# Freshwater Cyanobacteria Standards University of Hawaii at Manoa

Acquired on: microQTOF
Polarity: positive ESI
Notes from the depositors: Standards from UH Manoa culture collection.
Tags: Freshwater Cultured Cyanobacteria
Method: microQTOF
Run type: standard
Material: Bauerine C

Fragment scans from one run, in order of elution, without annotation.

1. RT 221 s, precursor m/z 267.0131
> 50 %: 251.9896
15–50 %: 253.9872	267.0117
4–15 %: 231.0385	232.0413	249.0005	251.0002	252.9927
≤ 4 %: 234.0426	254.9928

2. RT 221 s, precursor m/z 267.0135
> 50 %: 251.9894
15–50 %: 253.9877	267.0127
4–15 %: 189.0256	232.0445	249.0017	250.9991	252.9934	254.9893
≤ 4 %: 231.0398

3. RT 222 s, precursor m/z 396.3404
> 50 %: 396.3396
≤ 4 %: 156.0378	201.7794	208.8210	254.2131	257.2332	269.2176	279.2252	337.2968	354.3211

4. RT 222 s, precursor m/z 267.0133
> 50 %: 251.9896
15–50 %: 253.9875	267.0118
4–15 %: 189.0244	213.0278	231.0383	232.0425	249.0026	250.9993	252.9909

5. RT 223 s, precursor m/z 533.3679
> 50 %: 267.0118	533.3680
15–50 %: 251.9884	268.0166	269.0085
4–15 %: 253.9859	264.9936
≤ 4 %: 232.0441	252.9922	270.0093

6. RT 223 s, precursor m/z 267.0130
> 50 %: 251.9890	253.9860
15–50 %: 267.0116
4–15 %: 214.0322	231.0340	232.0442	249.0042	251.0007	252.9909
≤ 4 %: 233.9814

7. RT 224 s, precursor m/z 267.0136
> 50 %: 251.9897
15–50 %: 253.9879	267.0112
4–15 %: 196.9830	214.0359	232.0434	233.9827	249.0009	251.0005	252.9927

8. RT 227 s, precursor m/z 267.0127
> 50 %: 251.9888
15–50 %: 253.9874	267.0128
4–15 %: 162.0180	189.0266	231.0331	232.0412	249.0036	250.9975	252.9933

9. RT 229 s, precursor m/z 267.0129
> 50 %: 251.9889	253.9856
15–50 %: 249.0016	267.0130
4–15 %: 196.9835	231.0398	232.0454	233.9790	250.9975	252.9919

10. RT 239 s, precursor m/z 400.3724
> 50 %: 400.3719
15–50 %: 398.3561

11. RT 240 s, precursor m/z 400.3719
> 50 %: 400.3720
15–50 %: 398.3555

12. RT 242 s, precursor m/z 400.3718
> 50 %: 400.3716
4–15 %: 398.3550
